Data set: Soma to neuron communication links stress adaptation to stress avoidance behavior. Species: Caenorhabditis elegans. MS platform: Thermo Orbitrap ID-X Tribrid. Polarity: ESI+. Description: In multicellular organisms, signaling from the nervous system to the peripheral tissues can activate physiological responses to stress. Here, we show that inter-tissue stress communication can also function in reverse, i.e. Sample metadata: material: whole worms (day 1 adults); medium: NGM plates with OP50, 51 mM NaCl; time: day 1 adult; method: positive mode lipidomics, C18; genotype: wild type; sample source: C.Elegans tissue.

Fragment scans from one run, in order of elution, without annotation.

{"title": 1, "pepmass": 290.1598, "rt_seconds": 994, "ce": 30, "mass_to_charge": [169.0863], "y": [100]}

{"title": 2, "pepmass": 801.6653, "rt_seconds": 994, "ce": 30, "mass_to_charge": [184.0731,185.0763,250.2525], "y": [100,8,7]}

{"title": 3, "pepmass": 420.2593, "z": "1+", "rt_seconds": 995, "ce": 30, "mass_to_charge": [52.3452,91.8080,261.3070,297.3656], "y": [87,87,91,100]}

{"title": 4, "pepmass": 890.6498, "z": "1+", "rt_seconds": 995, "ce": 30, "mass_to_charge": [95.0849,95.9370,171.1097,192.2345,435.9160], "y": [100,77,87,96,94]}

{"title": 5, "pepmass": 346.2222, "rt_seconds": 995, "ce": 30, "mass_to_charge": [51.1632,51.3735,64.8214,71.3591,94.3492,124.6842,235.4156,247.0347,281.0692,313.2622], "y": [86,82,79,74,93,86,84,100,82,87]}

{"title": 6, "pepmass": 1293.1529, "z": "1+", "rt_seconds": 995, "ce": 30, "mass_to_charge": [162.9237,237.2378,247.7248,1192.3616], "y": [93,96,98,100]}

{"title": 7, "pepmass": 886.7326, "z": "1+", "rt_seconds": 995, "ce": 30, "mass_to_charge": [135.7635,182.7875,184.0730,728.7896], "y": [22,21,100,25]}

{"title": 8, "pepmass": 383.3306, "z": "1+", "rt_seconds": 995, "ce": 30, "mass_to_charge": [51.5821,53.1106,84.2733,107.7111,143.3761,149.2160,229.1935,266.0203,345.4662,383.3263], "y": [19,21,21,19,22,19,23,19,19,100]}

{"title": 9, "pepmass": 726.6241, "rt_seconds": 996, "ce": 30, "mass_to_charge": [176.5217,306.4077,356.5822], "y": [100,77,81]}

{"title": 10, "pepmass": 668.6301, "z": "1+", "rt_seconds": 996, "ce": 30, "mass_to_charge": [103.5253,109.2735,180.0359,650.6097], "y": [63,59,67,100]}

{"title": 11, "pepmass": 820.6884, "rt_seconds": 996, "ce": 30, "mass_to_charge": [184.0731,185.0765,186.0777], "y": [100,31,20]}

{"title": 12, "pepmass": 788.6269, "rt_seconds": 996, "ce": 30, "mass_to_charge": [184.0732,185.0767], "y": [100,11]}

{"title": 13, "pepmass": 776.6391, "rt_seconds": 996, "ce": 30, "mass_to_charge": [184.0732,185.0765], "y": [100,11]}

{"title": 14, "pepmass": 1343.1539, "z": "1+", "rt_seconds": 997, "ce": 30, "mass_to_charge": [340.2930,486.2743,504.8158,1031.2968], "y": [100,80,89,82]}

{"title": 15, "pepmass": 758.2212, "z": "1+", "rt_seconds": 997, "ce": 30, "mass_to_charge": [91.0572,147.0658,149.0446,167.0552,207.0328,221.0841,225.0426,239.0946,281.0510,285.0093,299.0615,300.0627,326.9659,341.0178,344.9762,355.0695,359.0281,415.0363,429.0891,475.0048,503.1055], "y": [5,8,53,17,5,29,25,25,55,13,100,4,7,35,15,32,60,40,18,5,7]}

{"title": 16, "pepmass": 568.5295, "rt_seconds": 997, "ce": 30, "mass_to_charge": [81.6946,101.8361,116.2424,118.9619,151.0753,179.9386], "y": [82,99,100,87,82,85]}

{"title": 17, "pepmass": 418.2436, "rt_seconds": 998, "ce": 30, "mass_to_charge": [64.3363,68.9141,74.7941,81.3371,220.8069,350.4996], "y": [82,77,85,93,100,80]}

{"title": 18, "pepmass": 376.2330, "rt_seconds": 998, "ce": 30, "mass_to_charge": [88.1118,142.2940,253.9936,270.7975,320.6006], "y": [100,75,88,73,86]}

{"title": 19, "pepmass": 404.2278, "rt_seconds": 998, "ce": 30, "mass_to_charge": [53.1628,77.1344,80.4903,85.4064,88.1118,88.9623,114.4338,248.9972,321.5703,362.4875,362.5528], "y": [80,75,69,65,100,73,71,80,76,79,75]}

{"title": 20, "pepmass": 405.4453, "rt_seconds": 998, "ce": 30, "mass_to_charge": [57.0699,69.0699,71.0855,83.0855,85.1011,97.1012,111.1169,203.2088,242.9410,245.1290], "y": [87,61,61,79,53,100,78,34,32,32]}

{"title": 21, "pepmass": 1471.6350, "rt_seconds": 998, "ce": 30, "mass_to_charge": [164.0080,339.2897,392.2923,411.1142,549.4969,709.5186,718.1158,752.5591,1128.7378,1337.9094], "y": [29,100,32,32,30,49,35,63,33,30]}

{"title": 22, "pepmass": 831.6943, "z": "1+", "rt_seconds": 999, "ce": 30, "mass_to_charge": [95.0852,102.1275,178.8101,184.0737,185.0766,321.8972,339.2897], "y": [4,100,4,21,7,4,23]}

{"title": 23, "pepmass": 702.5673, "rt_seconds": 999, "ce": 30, "mass_to_charge": [89.0596,133.0863,225.7472,356.3301,382.4098], "y": [69,100,28,27,35]}

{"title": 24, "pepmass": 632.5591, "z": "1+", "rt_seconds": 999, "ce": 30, "mass_to_charge": [70.2844,87.5050,204.6248,632.5588], "y": [4,4,5,100]}

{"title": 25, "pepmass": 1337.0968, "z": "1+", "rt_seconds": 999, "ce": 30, "mass_to_charge": [143.6239,156.0476,228.3046,316.4814,339.2910,347.6116], "y": [100,89,85,85,98,86]}

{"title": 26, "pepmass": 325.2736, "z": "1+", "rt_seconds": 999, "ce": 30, "mass_to_charge": [50.3034,51.8877,53.8821,55.5177,55.7490,60.4989,75.6818,130.5836,181.4189,325.2753], "y": [67,62,69,67,60,65,78,69,71,100]}

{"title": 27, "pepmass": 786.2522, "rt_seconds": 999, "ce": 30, "mass_to_charge": [184.0733,645.5816,645.7147], "y": [100,49,4]}

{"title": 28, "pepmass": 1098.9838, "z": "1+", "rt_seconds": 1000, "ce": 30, "mass_to_charge": [169.0751,207.9064,226.1675,228.0084,243.0126,259.1850,308.7196,313.8111,385.9265,390.0942,392.6624,480.8061,525.1731,604.5891,666.9127,676.6539,741.8384,810.9893,980.7061,1008.6849,1050.3164,1087.3766], "y": [91,77,78,79,79,82,89,81,76,76,77,85,87,100,91,88,80,87,86,92,79,92]}

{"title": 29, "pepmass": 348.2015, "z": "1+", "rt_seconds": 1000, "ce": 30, "mass_to_charge": [113.0596,169.0864,255.6376], "y": [100,94,71]}

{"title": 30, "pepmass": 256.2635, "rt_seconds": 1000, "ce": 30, "mass_to_charge": [62.0841,67.2489,218.2226,256.2634], "y": [11,12,14,100]}

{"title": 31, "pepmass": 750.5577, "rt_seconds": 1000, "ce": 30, "mass_to_charge": [88.1120,626.5875], "y": [100,13]}

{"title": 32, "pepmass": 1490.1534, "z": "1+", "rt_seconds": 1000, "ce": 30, "mass_to_charge": [339.2899,556.0305,619.5662,620.5685,1487.8379], "y": [35,23,100,51,23]}

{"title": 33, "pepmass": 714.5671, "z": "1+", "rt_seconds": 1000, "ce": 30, "mass_to_charge": [81.0700,94.8917,117.0544,117.0706,119.0859,121.1012,201.1638,264.0305,395.3166,562.4263], "y": [36,33,73,32,41,36,49,33,100,30]}

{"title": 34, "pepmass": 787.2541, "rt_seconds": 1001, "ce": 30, "mass_to_charge": [184.0734], "y": [100]}

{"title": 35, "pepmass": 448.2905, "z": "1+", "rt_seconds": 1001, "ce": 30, "mass_to_charge": [59.0605,88.1117,126.9400,162.7497], "y": [38,100,22,18]}

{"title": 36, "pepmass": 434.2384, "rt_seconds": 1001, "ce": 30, "mass_to_charge": [59.0601,74.0962,88.1119,178.9256,220.0014,325.8536], "y": [52,54,100,44,42,45]}

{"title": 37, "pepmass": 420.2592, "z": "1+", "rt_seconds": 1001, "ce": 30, "mass_to_charge": [51.2030,61.4131,88.1124,103.3678,171.0361,252.8670], "y": [82,77,100,86,80,77]}

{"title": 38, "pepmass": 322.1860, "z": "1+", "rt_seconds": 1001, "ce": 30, "mass_to_charge": [51.2232,58.4829,92.8481,138.3476,151.1183], "y": [95,86,94,94,100]}

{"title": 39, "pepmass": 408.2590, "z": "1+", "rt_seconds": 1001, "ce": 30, "mass_to_charge": [73.4315,86.4338,148.1294,195.1221,255.5033,387.7289], "y": [67,71,72,100,74,72]}

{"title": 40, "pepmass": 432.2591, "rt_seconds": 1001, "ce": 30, "mass_to_charge": [62.9193,88.1119,97.0651,159.0654,194.0747,355.2884], "y": [18,100,23,27,22,22]}

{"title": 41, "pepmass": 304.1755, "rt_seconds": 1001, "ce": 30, "mass_to_charge": [58.1492,58.5536,67.7280,121.3881], "y": [96,100,87,95]}

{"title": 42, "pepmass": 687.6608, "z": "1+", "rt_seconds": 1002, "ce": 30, "mass_to_charge": [96.9876,133.0866,268.2652,278.0047,286.2766,477.0657,624.5950], "y": [27,30,56,21,25,24,100]}

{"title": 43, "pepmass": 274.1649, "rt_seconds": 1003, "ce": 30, "mass_to_charge": [239.1286], "y": [100]}

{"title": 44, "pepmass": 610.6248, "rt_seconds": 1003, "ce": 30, "mass_to_charge": [79.0654,115.9761,129.9362,250.2540,281.2947,282.2776,299.3056,309.3263,310.3106,327.3361,345.2814,519.4775,565.5648], "y": [13,13,18,17,53,100,78,34,80,81,16,15,62]}

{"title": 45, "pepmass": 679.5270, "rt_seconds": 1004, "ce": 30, "mass_to_charge": [79.0340,607.3878,632.4154,679.5323], "y": [11,13,11,100]}

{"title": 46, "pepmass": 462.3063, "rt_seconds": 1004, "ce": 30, "mass_to_charge": [59.0602,88.1120,102.1272,310.2404,354.8878,383.1028], "y": [67,100,46,40,38,35]}

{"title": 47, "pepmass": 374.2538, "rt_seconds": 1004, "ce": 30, "mass_to_charge": [59.0604,74.0964,88.1120,129.9708], "y": [82,71,100,46]}

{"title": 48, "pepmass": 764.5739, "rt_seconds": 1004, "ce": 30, "mass_to_charge": [102.1276,108.1168,157.9060,334.6659,527.2603,623.5903], "y": [100,7,6,6,7,11]}

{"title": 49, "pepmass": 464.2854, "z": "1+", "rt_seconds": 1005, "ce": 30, "mass_to_charge": [64.4558,67.6562,74.0965,82.4001,258.6013,336.1243,390.2940], "y": [36,36,100,34,38,38,36]}

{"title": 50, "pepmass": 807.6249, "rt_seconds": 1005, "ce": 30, "mass_to_charge": [184.0731,263.4809,518.4536,707.5654], "y": [100,19,21,20]}

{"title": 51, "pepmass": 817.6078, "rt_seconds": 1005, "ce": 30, "mass_to_charge": [184.0734], "y": [100]}

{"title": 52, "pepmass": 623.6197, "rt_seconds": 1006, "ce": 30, "mass_to_charge": [81.0704,95.0854,131.8456,149.0934,292.8925,325.2721,339.2908,589.5205], "y": [26,22,21,22,20,58,33,100]}

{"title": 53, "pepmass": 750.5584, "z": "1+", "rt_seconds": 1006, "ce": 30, "mass_to_charge": [78.9348,87.0908,88.1120,626.5808], "y": [7,7,100,10]}

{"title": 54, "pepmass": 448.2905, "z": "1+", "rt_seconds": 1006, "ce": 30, "mass_to_charge": [51.7018,59.0602,62.3794,66.7314,67.8453,80.4366,84.8324,88.1120,90.3092,102.6796], "y": [43,68,41,45,41,50,40,100,38,43]}

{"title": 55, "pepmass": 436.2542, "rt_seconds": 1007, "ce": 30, "mass_to_charge": [71.0857,149.0230,167.0347,231.8109,269.9604,413.7563], "y": [13,100,17,11,11,12]}

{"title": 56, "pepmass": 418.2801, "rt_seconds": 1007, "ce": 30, "mass_to_charge": [51.0421,88.1117,183.2355,277.2539], "y": [80,100,62,69]}

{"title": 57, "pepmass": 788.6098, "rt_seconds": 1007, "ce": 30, "mass_to_charge": [184.0732,185.0766], "y": [100,9]}

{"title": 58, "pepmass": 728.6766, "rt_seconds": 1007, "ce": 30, "mass_to_charge": [118.1022,341.3103,368.0600,409.3280,441.3875,453.1756], "y": [73,71,73,100,70,82]}

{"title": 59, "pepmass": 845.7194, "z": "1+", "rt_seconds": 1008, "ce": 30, "mass_to_charge": [184.0728,238.2542,250.2529,251.2570,266.9996,602.5878,620.5995,833.1892], "y": [100,16,71,11,12,28,18,12]}

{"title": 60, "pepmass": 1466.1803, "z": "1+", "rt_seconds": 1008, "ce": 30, "mass_to_charge": [591.5715,592.5747,593.5780,594.5765], "y": [52,100,72,15]}
